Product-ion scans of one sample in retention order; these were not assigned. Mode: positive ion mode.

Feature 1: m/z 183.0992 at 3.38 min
{75.024, 381} | {97.968, 261} | {98.976, 381} | {101.040, 299} | {131.976, 357} | {137.130, 285} | {141.953, 261} | {154.070, 299} | {155.101, 256} | {156.134, 236} | {159.971, 666} | {161.099, 714} | {179.075, 241} | {183.099, 999}

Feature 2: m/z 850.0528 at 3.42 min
{181.048, 88} | {322.936, 80} | {348.977, 101} | {361.943, 94} | {411.932, 79} | {451.952, 104} | {563.953, 92} | {583.962, 115} | {635.970, 94} | {655.987, 124} | {675.957, 135} | {807.997, 999} | {808.989, 316} | {850.042, 417}

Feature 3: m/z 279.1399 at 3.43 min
{135.120, 225} | {137.090, 152} | {141.089, 177} | {165.126, 218} | {211.081, 999} | {217.156, 193} | {225.089, 389} | {225.143, 168} | {233.134, 202} | {237.092, 730} | {238.108, 275} | {263.250, 240} | {277.106, 319} | {279.144, 986}

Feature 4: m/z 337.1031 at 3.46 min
{99.086, 363} | {123.081, 291} | {125.094, 273} | {165.090, 336} | {177.123, 237} | {190.053, 229} | {243.182, 287} | {257.123, 309} | {279.164, 251} | {291.057, 345} | {313.145, 372} | {322.113, 318} | {335.111, 251} | {335.189, 999}

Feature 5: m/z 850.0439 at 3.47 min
{236.965, 70} | {271.107, 66} | {341.138, 70} | {359.950, 82} | {451.952, 103} | {539.356, 65} | {543.953, 98} | {563.975, 81} | {583.985, 84} | {675.998, 231} | {695.969, 78} | {808.008, 999} | {809.006, 105} | {850.054, 569}

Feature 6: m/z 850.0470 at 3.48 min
{165.058, 76} | {199.104, 72} | {227.923, 90} | {246.921, 95} | {247.093, 96} | {303.085, 108} | {309.976, 100} | {373.213, 67} | {453.959, 74} | {675.990, 180} | {808.001, 999} | {808.960, 92} | {809.010, 153} | {850.055, 573}

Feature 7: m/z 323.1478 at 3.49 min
{161.095, 90} | {164.125, 75} | {177.088, 82} | {177.124, 87} | {187.112, 89} | {191.054, 112} | {215.104, 86} | {248.089, 101} | {251.091, 87} | {258.190, 92} | {279.154, 95} | {303.171, 76} | {306.169, 79} | {323.150, 999}

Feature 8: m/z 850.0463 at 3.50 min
{236.959, 69} | {285.177, 56} | {337.940, 54} | {399.030, 51} | {410.183, 53} | {437.255, 52} | {439.243, 49} | {523.948, 70} | {574.008, 56} | {667.135, 67} | {675.967, 97} | {808.006, 999} | {809.004, 253} | {850.043, 303}

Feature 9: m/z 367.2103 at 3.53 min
{95.085, 151} | {166.133, 119} | {189.092, 163} | {213.108, 155} | {222.106, 117} | {253.105, 126} | {267.165, 142} | {309.161, 126} | {341.137, 117} | {349.149, 121} | {349.199, 287} | {365.147, 243} | {365.196, 739} | {367.210, 999}

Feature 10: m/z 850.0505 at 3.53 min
{209.078, 60} | {248.907, 66} | {299.927, 132} | {388.983, 90} | {431.956, 79} | {480.026, 85} | {543.956, 80} | {563.948, 74} | {675.977, 170} | {693.979, 61} | {807.999, 999} | {809.003, 174} | {810.009, 76} | {850.042, 381}

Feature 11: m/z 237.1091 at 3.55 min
{99.077, 103} | {191.106, 163} | {195.104, 138} | {209.081, 191} | {217.114, 53} | {219.207, 269} | {237.109, 999}

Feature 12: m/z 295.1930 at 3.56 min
{105.035, 274} | {107.087, 328} | {125.062, 333} | {137.121, 304} | {139.074, 309} | {151.077, 264} | {165.092, 323} | {190.171, 250} | {197.123, 269} | {237.142, 529} | {277.188, 299} | {293.163, 436} | {293.220, 362} | {295.191, 999}

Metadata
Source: Homo sapiens
Instrument: maXis
Preparation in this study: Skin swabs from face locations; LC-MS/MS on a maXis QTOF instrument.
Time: day 14, 24 hours after use
Material: facial skin swab
Treatment: Colgate facial cleanser
Dataset: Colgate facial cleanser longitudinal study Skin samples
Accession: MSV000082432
